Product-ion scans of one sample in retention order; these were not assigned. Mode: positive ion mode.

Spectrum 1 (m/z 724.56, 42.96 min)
167.034 | 336
171.138 | 7148
172.141 | 801
175.133 | 382
199.169 | 981
227.200 | 1258
255.232 | 9999
256.235 | 1819

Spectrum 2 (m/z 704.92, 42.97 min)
149.023 | 7685
171.138 | 3029
175.133 | 4050
223.063 | 4152
225.042 | 3794
255.232 | 4851
285.009 | 9999
286.010 | 4187
287.007 | 3154
299.061 | 8456
300.062 | 3676
355.070 | 8339
356.070 | 5283
357.068 | 4196
359.028 | 9599
360.028 | 5488
361.026 | 4502
462.189 | 2998

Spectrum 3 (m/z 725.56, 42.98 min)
150.027 | 466
167.034 | 790
171.138 | 7533
172.141 | 942
175.133 | 521
199.169 | 1167
227.200 | 1199
255.232 | 9999
256.235 | 2143

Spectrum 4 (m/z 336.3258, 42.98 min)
55.055 | 2597
57.071 | 3051
67.055 | 4238
69.071 | 7792
71.086 | 2112
81.071 | 8817
83.086 | 7240
93.070 | 1899
95.086 | 9999
97.102 | 5493
100.076 | 1482
107.086 | 1926
109.102 | 6323
111.117 | 1827
121.101 | 2849
123.117 | 3117
133.101 | 1759
135.117 | 2597

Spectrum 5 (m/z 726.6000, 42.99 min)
150.027 | 1106
167.034 | 1197
171.138 | 7944
172.141 | 1219
175.133 | 605
199.169 | 943
227.200 | 1186
233.175 | 319
255.232 | 9999
256.235 | 2561

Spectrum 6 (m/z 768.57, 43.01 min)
167.034 | 9999
168.037 | 1258
202.984 | 668
218.995 | 738
240.080 | 763
254.096 | 719
268.111 | 654
315.109 | 725
330.122 | 632
331.120 | 862
336.172 | 767
338.189 | 2433
339.197 | 1593
341.305 | 3669
357.208 | 4360
375.219 | 1118
394.300 | 619
427.238 | 735

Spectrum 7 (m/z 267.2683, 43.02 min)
55.055 | 1842
57.071 | 9999
58.074 | 474
67.055 | 4128
69.071 | 3418
71.086 | 8217
72.090 | 431
81.070 | 5375
83.086 | 2697
85.065 | 439
85.102 | 3881
93.070 | 417
95.086 | 8163
96.089 | 639
97.102 | 2251
109.101 | 3161
111.117 | 682
123.117 | 889

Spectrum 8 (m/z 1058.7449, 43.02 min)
105.034 | 541
149.023 | 777
211.976 | 727
328.180 | 312
337.180 | 419
339.197 | 1826
340.200 | 381
355.196 | 307
355.208 | 311
357.208 | 9999
358.211 | 2071
375.219 | 3623
376.222 | 742
505.224 | 640

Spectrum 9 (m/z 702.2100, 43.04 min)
149.023 | 9999
149.044 | 436
150.027 | 1077
167.034 | 828
175.133 | 613
223.063 | 977
225.043 | 873
285.009 | 2593
286.010 | 569
299.061 | 2141
300.062 | 539
312.326 | 829
341.305 | 1944
342.308 | 968
355.069 | 2495
356.070 | 807
359.028 | 2759
360.028 | 854

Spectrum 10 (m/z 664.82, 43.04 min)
171.138 | 2639
175.133 | 346
199.169 | 9198
200.173 | 1343
227.200 | 9999
228.204 | 1776
255.232 | 3796
256.235 | 866

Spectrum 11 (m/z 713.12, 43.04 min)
147.065 | 855
149.023 | 4504
157.122 | 3708
159.138 | 969
174.992 | 1131
175.133 | 9999
176.136 | 918
227.200 | 771
233.174 | 5239
234.177 | 719
251.000 | 592
255.232 | 638
283.264 | 560
291.216 | 1143
307.263 | 1079
341.304 | 3496
342.308 | 914
405.212 | 708

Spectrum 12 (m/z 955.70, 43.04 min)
149.023 | 6547
150.027 | 652
227.200 | 9999
228.204 | 1449
263.057 | 597
319.011 | 1318
339.197 | 1046
341.992 | 684
342.991 | 605
344.990 | 1138
357.208 | 4057
358.212 | 975
375.219 | 893
457.114 | 787
505.225 | 1637
506.228 | 616
557.185 | 1068
569.241 | 681

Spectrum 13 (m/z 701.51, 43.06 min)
149.023 | 9999
150.027 | 996
167.034 | 837
175.133 | 418
223.063 | 619
225.043 | 538
227.200 | 464
285.009 | 1683
286.010 | 330
299.061 | 1412
300.062 | 330
312.326 | 751
341.305 | 3567
342.308 | 1117
355.069 | 1720
356.070 | 482
359.028 | 1870
360.028 | 487

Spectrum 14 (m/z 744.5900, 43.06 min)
227.200 | 1086
238.024 | 2257
241.021 | 1385
241.179 | 1598
259.190 | 1198
267.268 | 1112
338.193 | 1937
339.196 | 1140
341.304 | 9999
342.308 | 2036
356.211 | 2937
357.209 | 3401
375.220 | 1374
415.234 | 1189
430.248 | 5781
431.247 | 3730
433.245 | 3979
435.241 | 966

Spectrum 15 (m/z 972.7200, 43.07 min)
71.086 | 836
89.060 | 311
149.023 | 1534
227.200 | 9999
228.204 | 1512
241.122 | 713
357.208 | 561

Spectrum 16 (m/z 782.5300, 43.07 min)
167.034 | 406
281.171 | 373
301.140 | 1189
357.208 | 531
393.297 | 9999
394.300 | 1847
413.266 | 4265
414.268 | 983

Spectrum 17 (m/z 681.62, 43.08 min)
147.065 | 474
171.138 | 4155
172.141 | 638
199.169 | 9018
200.172 | 1329
227.200 | 9999
228.204 | 1745
255.232 | 5468
256.235 | 1055
312.325 | 538

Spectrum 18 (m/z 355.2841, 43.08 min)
55.055 | 2030
57.034 | 1959
57.071 | 4912
67.055 | 4101
69.071 | 6684
71.086 | 3974
81.070 | 7333
83.086 | 6874
85.102 | 2578
93.070 | 2124
95.086 | 9999
97.102 | 5815
107.086 | 2004
109.102 | 5590
111.117 | 2010
121.101 | 3974
123.117 | 2483
135.117 | 3283

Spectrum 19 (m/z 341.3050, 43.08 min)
55.055 | 378
57.034 | 2937
57.071 | 9999
67.055 | 1589
69.071 | 1651
71.086 | 9672
72.090 | 510
81.070 | 3217
83.086 | 1987
85.102 | 6513
89.060 | 514
95.086 | 4248
97.102 | 1907
103.076 | 511
109.102 | 2702
111.117 | 483
123.117 | 451
341.304 | 1341

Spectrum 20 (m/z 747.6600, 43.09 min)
175.133 | 1621
241.021 | 1763
241.180 | 3330
259.190 | 2071
338.191 | 1363
341.305 | 9999
342.308 | 2671
356.210 | 1208
357.210 | 2693
415.235 | 1603
431.247 | 2259
433.246 | 5825
434.248 | 1694
435.242 | 3108
443.195 | 1367
484.258 | 1216
489.272 | 1188
555.320 | 2264

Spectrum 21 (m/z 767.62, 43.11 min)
167.034 | 9999
168.037 | 958
217.997 | 440
227.200 | 488
315.109 | 614
330.122 | 616
331.121 | 698
341.305 | 887
357.209 | 1329
393.297 | 2336
394.300 | 3977
395.305 | 2290

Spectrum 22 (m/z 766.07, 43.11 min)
167.034 | 3650
168.037 | 305
281.171 | 328
341.304 | 477
357.207 | 601
393.297 | 9999
394.300 | 4563
395.305 | 882

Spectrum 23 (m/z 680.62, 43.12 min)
147.065 | 1086
171.138 | 6171
172.141 | 692
199.169 | 8803
200.173 | 1214
227.200 | 9999
228.204 | 1588
255.232 | 8173
256.235 | 1637
312.326 | 934

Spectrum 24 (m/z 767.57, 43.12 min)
167.034 | 9999
168.037 | 770
202.985 | 630
218.995 | 502
315.109 | 497
325.021 | 467
330.124 | 954
331.120 | 876
338.190 | 507
339.197 | 537
341.305 | 1680
357.208 | 1328
393.297 | 3564
394.301 | 5395
395.304 | 3073
396.305 | 489
427.237 | 847
505.226 | 495

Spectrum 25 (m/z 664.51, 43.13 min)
149.023 | 349
171.138 | 5717
172.141 | 661
175.133 | 554
199.169 | 8720
200.173 | 1321
227.200 | 9999
228.204 | 1543
255.232 | 8022
256.235 | 1795

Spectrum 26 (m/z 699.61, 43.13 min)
149.023 | 9999
150.027 | 586
167.034 | 923
175.133 | 343
227.200 | 343
285.278 | 371
341.304 | 4995
342.308 | 1242

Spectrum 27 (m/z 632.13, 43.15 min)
133.086 | 2116
149.023 | 6664
157.122 | 4289
175.133 | 9999
193.966 | 1158
199.169 | 1116
211.976 | 1584
223.052 | 2693
227.200 | 5917
228.204 | 3989
233.175 | 4223
244.263 | 3117
285.010 | 1380
287.007 | 1437
299.061 | 1136
307.263 | 1766
341.304 | 2203
357.067 | 1750

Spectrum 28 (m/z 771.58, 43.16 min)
189.016 | 531
226.065 | 445
240.081 | 517
254.097 | 482
301.141 | 2944
302.144 | 529
331.120 | 475
336.173 | 622
338.190 | 1501
339.196 | 1166
341.305 | 2484
342.307 | 624
357.208 | 3266
358.211 | 622
375.218 | 1014
413.266 | 9999
414.270 | 2795
447.150 | 559

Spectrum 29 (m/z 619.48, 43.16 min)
129.055 | 363
175.133 | 408
199.169 | 9062
200.173 | 1311
227.200 | 9999
228.204 | 1711
239.107 | 307

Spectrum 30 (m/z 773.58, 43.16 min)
171.005 | 447
175.133 | 603
189.016 | 592
218.996 | 424
301.141 | 2978
302.144 | 669
330.122 | 385
338.190 | 735
339.195 | 969
340.202 | 400
341.305 | 1008
342.308 | 712
357.209 | 2035
358.211 | 933
375.219 | 511
413.266 | 9999
414.269 | 4126
415.272 | 788

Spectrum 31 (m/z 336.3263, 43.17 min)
55.055 | 2876
57.071 | 2961
67.055 | 4419
69.071 | 8285
71.086 | 1645
81.071 | 8798
83.086 | 6899
93.070 | 2091
95.086 | 9999
97.102 | 5527
100.076 | 1715
107.086 | 1918
109.102 | 6274
111.117 | 1738
121.101 | 3071
123.117 | 3205
133.101 | 2024
135.117 | 2534

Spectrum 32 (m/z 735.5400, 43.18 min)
249.257 | 331
267.268 | 2304
268.271 | 490
285.278 | 862
341.304 | 9999
342.308 | 2697
343.311 | 402

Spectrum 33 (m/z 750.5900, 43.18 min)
217.998 | 305
281.172 | 344
341.304 | 1411
342.307 | 355
357.208 | 600
393.297 | 9999
394.300 | 1916

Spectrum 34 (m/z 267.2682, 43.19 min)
55.055 | 1560
57.071 | 9999
58.074 | 541
67.055 | 4082
69.071 | 3122
71.086 | 7548
72.090 | 514
81.070 | 5229
83.086 | 2849
85.065 | 364
85.102 | 3676
95.086 | 8124
96.082 | 374
96.089 | 598
97.102 | 2047
109.102 | 2832
111.117 | 502
123.117 | 801

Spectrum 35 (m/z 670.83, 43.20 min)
139.112 | 1252
149.023 | 3200
149.132 | 3222
163.148 | 2213
175.133 | 1462
177.163 | 1442
191.179 | 1061
227.200 | 7436
275.273 | 6884
276.276 | 2257
285.010 | 1138
293.283 | 5239
294.287 | 1481
298.309 | 1225
310.310 | 9999
311.313 | 2920
312.325 | 1950
341.304 | 2553

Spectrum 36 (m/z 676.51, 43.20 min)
149.023 | 9999
150.027 | 1175
157.122 | 1368
167.034 | 883
173.133 | 314
175.133 | 3308
176.137 | 313
227.201 | 631
228.204 | 305
233.174 | 1164
288.290 | 615
307.263 | 438
334.915 | 541
341.305 | 856

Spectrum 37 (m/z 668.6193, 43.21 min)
57.034 | 1720
57.071 | 2756
59.050 | 9999
69.071 | 4016
71.086 | 2744
81.070 | 2602
83.086 | 4331
85.102 | 1470
87.045 | 1451
95.086 | 3132
97.065 | 1532
97.102 | 4506
109.101 | 1800
111.117 | 2173
114.092 | 1648
121.101 | 1835
135.117 | 2239
149.133 | 1463

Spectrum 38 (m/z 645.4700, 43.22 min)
135.117 | 323
149.023 | 728
157.122 | 689
175.133 | 1544
233.174 | 571
284.295 | 9999
285.298 | 6874
286.301 | 975
308.935 | 331
341.305 | 919
643.468 | 633

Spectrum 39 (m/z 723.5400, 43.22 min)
157.067 | 536
157.122 | 1285
159.138 | 443
171.138 | 7275
172.141 | 652
175.133 | 3618
199.169 | 3300
227.200 | 3896
228.204 | 471
233.175 | 1405
255.232 | 9999
256.235 | 1461
341.305 | 1037
342.309 | 835
343.310 | 710
344.315 | 393
354.337 | 922
393.297 | 773

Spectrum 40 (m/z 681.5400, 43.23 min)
147.065 | 1525
171.138 | 7006
172.141 | 1019
199.169 | 4563
200.172 | 799
227.200 | 5063
228.204 | 959
255.232 | 9999
256.235 | 1948
312.325 | 1841
313.330 | 386

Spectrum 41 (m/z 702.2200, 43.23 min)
149.023 | 9999
150.027 | 1103
167.034 | 812
175.133 | 397
223.063 | 599
225.043 | 453
285.009 | 1293
286.009 | 337
299.061 | 1226
300.062 | 316
312.326 | 1180
313.329 | 340
341.305 | 1384
342.308 | 669
355.070 | 1477
356.071 | 398
359.028 | 1551
360.029 | 465

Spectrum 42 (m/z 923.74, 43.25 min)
238.024 | 1311
241.021 | 1356
267.268 | 1172
338.193 | 1590
339.197 | 1393
341.305 | 9999
342.308 | 2285
356.211 | 2076
357.209 | 4104
358.212 | 892
413.235 | 913
415.235 | 1440
430.248 | 4174
431.247 | 3589
433.246 | 4467
434.249 | 879
435.241 | 937
489.272 | 1249

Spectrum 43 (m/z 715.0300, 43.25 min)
175.133 | 384
227.200 | 680
249.257 | 308
267.268 | 1186
285.279 | 1186
341.305 | 9999

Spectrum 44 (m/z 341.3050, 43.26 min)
55.055 | 860
57.034 | 2873
57.071 | 9999
67.055 | 1514
69.071 | 2120
71.086 | 9647
81.070 | 2658
83.086 | 2243
85.102 | 6044
86.105 | 401
89.060 | 378
92.044 | 624
95.086 | 4504
97.102 | 1914
109.101 | 2053
111.117 | 685
123.117 | 854
341.304 | 1390

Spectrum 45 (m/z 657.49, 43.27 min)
147.065 | 1496
149.023 | 1134
157.122 | 2456
175.133 | 5141
227.200 | 9999
228.204 | 1662
233.175 | 2311
247.242 | 501
284.294 | 604
288.290 | 920
298.310 | 6513
299.313 | 1581
307.263 | 665
309.278 | 543
341.305 | 1871
400.961 | 1016
418.971 | 776
513.086 | 526

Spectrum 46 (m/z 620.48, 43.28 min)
199.169 | 9135
200.173 | 1431
227.200 | 9999
228.204 | 1842

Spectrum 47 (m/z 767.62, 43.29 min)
167.034 | 9999
168.037 | 1146
202.985 | 483
217.998 | 441
218.995 | 638
279.158 | 459
315.111 | 537
330.123 | 884
331.119 | 630
338.191 | 447
339.197 | 494
341.305 | 1295
357.208 | 1438
393.297 | 3108
394.300 | 4482
395.305 | 2866
396.305 | 443
427.236 | 691

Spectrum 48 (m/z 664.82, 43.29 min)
149.023 | 365
171.138 | 7021
172.141 | 916
175.133 | 641
199.169 | 2744
200.173 | 385
227.200 | 3003
228.204 | 538
255.232 | 9999
256.235 | 2042
359.028 | 419

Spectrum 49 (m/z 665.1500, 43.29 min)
171.138 | 7397
172.141 | 1005
175.133 | 599
199.169 | 2807
200.173 | 489
227.200 | 2995
228.204 | 668
255.232 | 9999
256.235 | 2196
359.028 | 568

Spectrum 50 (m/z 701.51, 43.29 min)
149.023 | 9999
150.027 | 962
167.034 | 850
175.133 | 337
223.063 | 407
225.043 | 359
227.200 | 324
285.009 | 1022
299.061 | 842
312.326 | 1021
341.305 | 1891
342.308 | 665
355.069 | 1102
356.070 | 325
359.028 | 995

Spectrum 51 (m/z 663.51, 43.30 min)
171.138 | 7153
172.141 | 795
175.133 | 463
199.169 | 2534
200.173 | 378
227.200 | 2805
228.204 | 497
255.232 | 9999
256.235 | 1888

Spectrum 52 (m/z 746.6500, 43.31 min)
238.024 | 1291
241.021 | 1175
241.180 | 2812
259.190 | 1988
338.193 | 1517
339.197 | 1254
341.305 | 9999
342.308 | 3005
356.212 | 1994
357.209 | 3755
375.220 | 1225
415.236 | 1297
430.248 | 3840
431.247 | 3674
433.246 | 4108
434.249 | 1289
435.242 | 1921
555.322 | 1149

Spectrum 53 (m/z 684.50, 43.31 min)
147.065 | 1312
149.023 | 1789
171.138 | 3069
172.141 | 1695
175.133 | 2544
225.043 | 1363
227.200 | 1577
233.175 | 1174
255.232 | 3188
256.235 | 2895
257.238 | 1293
285.010 | 2524
299.062 | 1691
312.326 | 9999
313.329 | 2832
355.069 | 1670
359.028 | 4189
360.029 | 1125

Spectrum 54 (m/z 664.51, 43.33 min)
171.138 | 7240
172.141 | 920
175.133 | 632
199.169 | 2132
200.173 | 303
227.200 | 2459
228.204 | 449
255.232 | 9999
256.235 | 2079

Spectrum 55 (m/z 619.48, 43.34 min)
199.169 | 9110
200.173 | 1239
227.200 | 9999
228.204 | 1634

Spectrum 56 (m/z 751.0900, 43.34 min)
281.172 | 393
338.190 | 337
341.304 | 1545
342.308 | 337
357.208 | 637
393.297 | 9999
394.301 | 2176

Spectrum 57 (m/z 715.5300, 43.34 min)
249.257 | 300
267.268 | 1236
285.278 | 1172
341.305 | 9999

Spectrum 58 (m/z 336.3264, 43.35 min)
55.055 | 3159
57.071 | 3015
67.055 | 4599
69.071 | 8261
71.086 | 2079
81.071 | 9042
83.086 | 8197
93.070 | 2390
95.086 | 9999
97.102 | 6313
100.076 | 2163
107.086 | 2035
109.102 | 6738
111.117 | 1837
121.102 | 3110
123.117 | 3095
133.101 | 1937
135.117 | 2322

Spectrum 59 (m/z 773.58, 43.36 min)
171.005 | 339
175.133 | 555
189.016 | 494
218.995 | 360
301.141 | 3025
302.144 | 655
338.190 | 864
339.195 | 1174
340.200 | 467
341.305 | 1343
342.308 | 1002
357.209 | 2036
358.212 | 1293
375.220 | 649
413.266 | 9999
414.269 | 3637
415.273 | 873
447.148 | 408

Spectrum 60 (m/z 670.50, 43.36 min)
142.123 | 1139
149.024 | 1614
149.133 | 3757
153.127 | 1150
163.148 | 2333
175.133 | 1428
177.164 | 1697
205.195 | 1201
227.200 | 5981
275.273 | 7079
276.277 | 2384
293.284 | 5937
294.286 | 2032
298.310 | 1103
310.310 | 9999
311.314 | 3235
312.325 | 1804
341.305 | 2639

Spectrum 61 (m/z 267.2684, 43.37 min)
55.055 | 1767
57.071 | 9999
58.074 | 522
67.055 | 3945
69.071 | 3012
71.086 | 7817
72.090 | 384
81.071 | 4973
83.086 | 2614
85.065 | 381
85.102 | 3838
95.086 | 7768
96.082 | 468
96.089 | 668
97.102 | 2024
109.102 | 2536
111.117 | 595
123.117 | 896

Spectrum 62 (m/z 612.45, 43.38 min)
133.086 | 460
149.023 | 1029
157.122 | 973
175.133 | 2099
227.201 | 9999
228.204 | 1229
233.174 | 784
244.263 | 713
256.263 | 1007
285.009 | 1660
299.061 | 710
341.305 | 606
341.993 | 630
342.991 | 447
355.070 | 1152
356.070 | 522
359.029 | 435
447.149 | 595

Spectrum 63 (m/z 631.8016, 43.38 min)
133.086 | 1970
149.023 | 6425
157.122 | 3889
175.133 | 9999
176.136 | 1030
211.977 | 1108
227.201 | 5815
228.204 | 3816
233.175 | 3964
244.263 | 1676
285.009 | 1384
287.007 | 1149
299.061 | 1041
307.263 | 2800
341.305 | 2484
357.067 | 1468
359.027 | 945
361.025 | 1047

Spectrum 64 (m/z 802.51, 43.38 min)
167.034 | 1968
168.037 | 589
171.005 | 300
175.133 | 353
189.015 | 451
227.200 | 448
301.141 | 2854
302.144 | 346
339.197 | 1086
341.304 | 460
357.208 | 4204
358.211 | 985
375.219 | 1233
376.221 | 326
413.266 | 9999
414.269 | 2023
505.224 | 875

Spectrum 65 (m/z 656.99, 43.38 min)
147.065 | 906
149.023 | 1428
157.122 | 2254
159.138 | 565
175.133 | 5414
176.137 | 563
227.200 | 9999
228.203 | 1301
233.175 | 2795
288.290 | 590
291.217 | 614
298.310 | 5361
299.314 | 1380
307.263 | 659
309.279 | 570
341.304 | 1714
400.961 | 485
418.972 | 501

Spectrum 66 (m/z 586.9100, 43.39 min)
129.055 | 2077
149.023 | 7455
175.133 | 1819
202.985 | 1461
217.999 | 3298
218.995 | 3669
227.201 | 9999
228.204 | 2944
315.147 | 1265
330.123 | 3462
331.121 | 3325
338.190 | 1157
339.196 | 1793
348.133 | 1133
357.208 | 8066
358.212 | 1993
375.218 | 2722
485.258 | 1283

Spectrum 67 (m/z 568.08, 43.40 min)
149.023 | 1394
157.123 | 605
175.133 | 1394
227.201 | 9999
228.204 | 1045
241.021 | 845
315.147 | 642
341.305 | 3210
342.308 | 986
357.211 | 1249
425.828 | 1129
430.249 | 663
431.248 | 1203
433.246 | 2678
434.249 | 696
435.242 | 1361
443.196 | 897
555.320 | 1288

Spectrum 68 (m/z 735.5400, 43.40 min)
249.257 | 336
267.268 | 2317
268.271 | 529
285.279 | 758
341.305 | 9999
342.308 | 2776
343.311 | 368

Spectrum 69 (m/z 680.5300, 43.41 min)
147.065 | 1584
171.138 | 7211
172.141 | 806
175.133 | 390
199.169 | 1961
227.200 | 2114
228.204 | 382
255.232 | 9999
256.235 | 1754
312.325 | 1067

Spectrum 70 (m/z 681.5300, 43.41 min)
147.065 | 2741
171.138 | 7138
172.142 | 886
199.169 | 1936
227.200 | 2180
255.232 | 9999
256.235 | 1771
312.326 | 1968
313.329 | 368

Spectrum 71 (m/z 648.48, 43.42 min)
227.201 | 3195
233.175 | 9999
234.179 | 1283
251.185 | 1044
264.065 | 1307
283.264 | 1316
291.216 | 1927
291.279 | 2352
307.263 | 3142
309.226 | 1255
309.278 | 1499
312.326 | 1802
318.921 | 3444
341.305 | 5190
342.308 | 1159
362.138 | 1854
367.269 | 1136
393.298 | 1348

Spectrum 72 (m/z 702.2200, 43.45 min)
149.023 | 9999
150.027 | 1087
167.034 | 790
175.133 | 349
223.064 | 377
225.043 | 343
285.009 | 993
299.061 | 878
312.326 | 1011
341.305 | 1677
342.308 | 799
355.070 | 973
356.070 | 347
359.028 | 1117
360.029 | 309

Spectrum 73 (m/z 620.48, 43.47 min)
175.133 | 393
199.169 | 8954
200.172 | 1326
227.200 | 9999
228.204 | 1882

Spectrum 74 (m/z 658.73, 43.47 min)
149.023 | 2483
149.132 | 1067
157.122 | 3264
163.148 | 863
175.133 | 7914
176.137 | 897
227.200 | 9999
228.204 | 2502
233.175 | 3530
247.242 | 2278
265.252 | 1898
298.310 | 8412
299.314 | 2467
307.263 | 999
309.278 | 795
341.305 | 5224
342.308 | 1278
621.418 | 851

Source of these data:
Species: Theonella swinhoei
Instrument: Q Exactive
Preparation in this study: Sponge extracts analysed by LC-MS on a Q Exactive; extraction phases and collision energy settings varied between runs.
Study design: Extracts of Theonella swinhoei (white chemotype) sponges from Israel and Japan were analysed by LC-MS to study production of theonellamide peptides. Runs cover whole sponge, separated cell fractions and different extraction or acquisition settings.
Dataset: Theonella swinhoei (white chemotype)
